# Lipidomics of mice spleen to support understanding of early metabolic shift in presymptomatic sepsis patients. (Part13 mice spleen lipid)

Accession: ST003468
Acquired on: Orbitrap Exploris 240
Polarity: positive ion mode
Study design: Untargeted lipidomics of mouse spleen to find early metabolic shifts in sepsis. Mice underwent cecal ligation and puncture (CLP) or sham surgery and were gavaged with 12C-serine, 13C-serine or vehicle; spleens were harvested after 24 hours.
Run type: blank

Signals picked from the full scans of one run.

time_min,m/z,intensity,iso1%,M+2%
9.89,936.234,4.7e6,89,82
9.89,915.116,3.9e6,-,-
9.89,916.117,3.7e6,90,52
9.90,922.218,1.1e7,86,75
9.91,952.249,3.2e6,51,-
10.18,1012.268,4.3e6,91,90
10.22,984.237,1.1e7,94,85
10.34,1044.204,1.1e7,100,95
10.35,1100.266,2.9e6,100,97
10.43,779.250,2.4e6,34,-
10.47,774.253,4.4e7,72,57
10.48,862.251,8.6e6,83,71
10.49,834.220,1.1e8,80,66
10.49,855.149,5.0e6,-,-
10.49,856.150,4.9e6,71,43
10.49,876.267,3.7e6,79,82
10.50,817.193,1.0e7,68,56
10.53,1031.318,2.9e6,-,-
10.53,203.086,2.8e6,-,-
10.55,998.289,6.3e8,96,90
10.55,1054.352,2.8e7,89,86
10.55,1026.320,2.1e7,101,92
10.55,1020.219,4.5e6,89,-
10.55,359.029,3.4e6,27,-
10.55,299.062,2.8e6,-,-
10.55,964.253,2.6e6,-,-
10.56,1041.337,7.4e6,73,47
10.56,965.250,3.3e6,-,-
10.56,355.070,3.2e6,-,-
10.57,202.078,1.4e7,-,-
10.59,1030.319,6.4e6,-,-
10.59,1040.335,6.0e6,-,-
10.59,1000.178,3.6e6,50,-
10.60,708.512,1.1e7,54,12
10.60,1019.218,4.5e6,-,-
10.60,999.180,3.4e6,-,-
10.60,998.182,2.8e6,-,-
10.60,1022.217,2.4e6,68,-
10.61,736.543,1.1e8,51,13
10.61,1398.989,4.1e6,102,43
10.61,963.252,3.4e6,-,-
10.62,663.454,2.8e7,44,14
10.62,680.480,2.0e7,55,12
10.62,722.528,7.8e6,46,13
10.62,764.574,5.3e6,60,15
10.63,685.436,3.9e6,59,-
10.64,750.559,3.4e6,49,-
10.77,984.237,9.7e6,87,82
10.95,834.220,6.7e6,78,66
11.15,670.188,3.6e6,66,49
11.24,1044.204,4.7e6,101,95
11.48,834.220,3.0e7,78,69
11.50,712.289,2.6e6,65,44
11.85,1044.204,3.6e6,99,93
12.17,984.237,7.9e6,92,86
12.21,1012.268,2.3e6,-,-
12.23,908.239,2.9e6,87,76
12.28,1044.204,4.4e6,97,92
12.32,684.203,1.7e7,66,50
12.56,668.263,2.3e6,55,40
12.59,920.329,5.0e6,80,72
12.61,892.298,9.9e7,83,70
12.61,948.361,2.8e6,78,67
12.71,909.239,7.3e6,81,48
12.72,908.239,7.5e6,-,-
12.86,1040.299,4.9e6,97,-
13.08,984.237,2.3e7,95,87
13.08,1012.268,5.2e6,-,-
13.08,1026.283,2.8e6,93,87
13.09,1013.269,5.4e6,86,52
13.11,908.239,3.3e6,86,75
13.16,774.253,4.3e7,74,61
13.16,667.177,1.5e7,62,49
13.16,757.227,1.1e7,71,59
13.19,1037.268,6.1e6,63,94
13.19,1073.503,2.7e6,-,-
13.20,1072.308,1.2e9,101,99
13.20,1128.370,7.1e7,104,94
13.20,202.078,3.2e7,12,-
13.20,1101.339,3.1e7,83,63
13.20,1100.337,2.4e7,-,-
13.20,1114.351,1.5e7,102,86
13.20,1095.234,8.1e6,52,44
13.20,203.086,7.8e6,-,-
13.20,1093.236,7.1e6,92,-
13.20,1073.187,6.8e6,-,-
13.20,359.028,5.6e6,29,-
13.20,299.062,5.5e6,-,-
13.20,355.070,5.3e6,26,-
13.20,1075.459,5.3e6,-,-
13.20,1113.334,4.8e6,-,-
13.20,1075.184,4.8e6,-,-
13.20,371.101,3.1e6,-,-
13.20,285.010,2.8e6,-,-
13.20,1073.113,2.7e6,-,-
13.21,1136.252,4.7e6,-,-
13.21,1099.320,3.7e6,-,-
13.22,1040.300,3.1e7,88,79
13.22,967.211,6.6e6,93,97
13.22,1192.316,2.6e6,-,-
